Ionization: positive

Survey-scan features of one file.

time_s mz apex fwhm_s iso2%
53 361.951 9.1e0 4 -
54 159.056 3.4e1 3 -
56 1067.329 3.3e1 4 -
56 1391.481 1.4e1 2 -
57 1227.395 4.3e1 4 -
57 204.096 2.8e1 3 -
57 106.053 1.1e1 6 -
57 696.234 3.7e1 2 -
57 115.041 3.1e1 4 -
57 525.674 2.5e1 4 -
57 726.204 1.5e1 4 -
58 146.093 3.6e1 3 -
58 106.058 1.7e1 4 -
58 475.190 1.4e1 5 -
58 102.056 1.3e1 4 -
58 805.190 3.1e1 4 -
58 370.086 2.2e1 3 -
58 1163.306 1.4e1 3 -
59 265.025 2.8e1 6 -
59 861.125 2.2e1 3 -
59 354.120 1.8e1 5 -
59 497.039 1.2e1 7 -
60 460.217 3.8e1 2 -
60 363.021 1.4e1 4 -
60 935.123 8.7e0 3 -
60 519.020 1.8e1 3 -
61 435.023 1.1e1 7 -
61 499.145 1.0e1 5 -
61 378.028 8.1e0 4 -
61 102.096 1.3e1 10 -
62 276.003 4.1e1 7 -
62 324.026 1.9e1 4 -
62 230.994 1.0e1 6 -
64 116.040 9.1e0 5 -
65 205.959 2.2e1 9 -
65 189.041 1.5e1 6 -
65 245.008 1.1e1 3 -
65 182.972 5.1e0 3 -
66 172.996 5.3e0 5 -
66 111.033 5.1e0 5 -
67 495.026 2.1e1 5 -
67 177.954 8.1e0 5 -
67 331.970 6.1e0 4 -
68 152.058 7.1e0 3 -
68 348.076 2.3e1 7 -
68 247.050 1.8e1 4 -
68 145.052 1.8e1 3 -
69 363.013 2.8e1 4 -
69 139.043 1.9e1 3 -
69 219.114 8.1e0 3 -
70 102.061 6.1e0 4 -
70 107.076 5.6e0 4 -
71 111.037 8.1e0 5 -
71 322.114 7.1e0 5 -
71 128.956 1.3e1 6 -
72 115.043 1.1e1 4 -
72 118.944 7.1e0 3 -
72 102.096 1.4e1 4 -
72 117.938 6.1e0 4 -
72 593.004 3.3e0 4 -
73 155.007 2.0e1 5 -
73 394.001 6.1e0 5 -
73 368.981 4.1e0 4 -
74 148.070 2.4e1 5 -
74 397.064 1.3e1 6 -
74 104.074 5.1e0 4 -
74 277.106 1.9e1 5 -
74 145.929 3.4e0 7 -
75 128.033 5.1e0 6 -
75 128.955 1.7e1 4 -
75 115.964 6.7e0 4 -
76 113.969 3.7e1 12 -
76 382.080 2.0e1 5 -
76 152.062 1.8e1 3 -
76 138.063 5.1e0 6 -
77 101.026 1.6e1 5 -
78 127.045 1.7e1 7 -
78 118.949 7.1e0 4 -
78 225.031 4.1e0 5 -
78 136.066 3.2e1 4 -
78 161.103 1.8e1 4 -
78 107.077 6.1e0 4 -
78 405.009 5.1e0 4 -
79 179.074 8.1e0 4 -
79 495.027 1.0e1 3 -
80 134.051 6.1e0 7 -
80 271.971 5.1e0 5 -
80 245.973 4.8e0 8 -
80 129.008 3.6e0 5 -
81 102.096 2.4e1 10 -
81 223.069 5.1e0 6 -
81 171.024 4.1e0 3 -
82 148.063 2.0e1 6 -
82 169.021 4.3e1 6 -
82 222.064 1.0e1 5 -
82 135.951 7.1e0 4 -
82 145.061 6.1e0 3 -
82 231.990 4.1e0 2 -
83 158.968 2.0e1 10 -
83 115.042 1.2e1 6 -
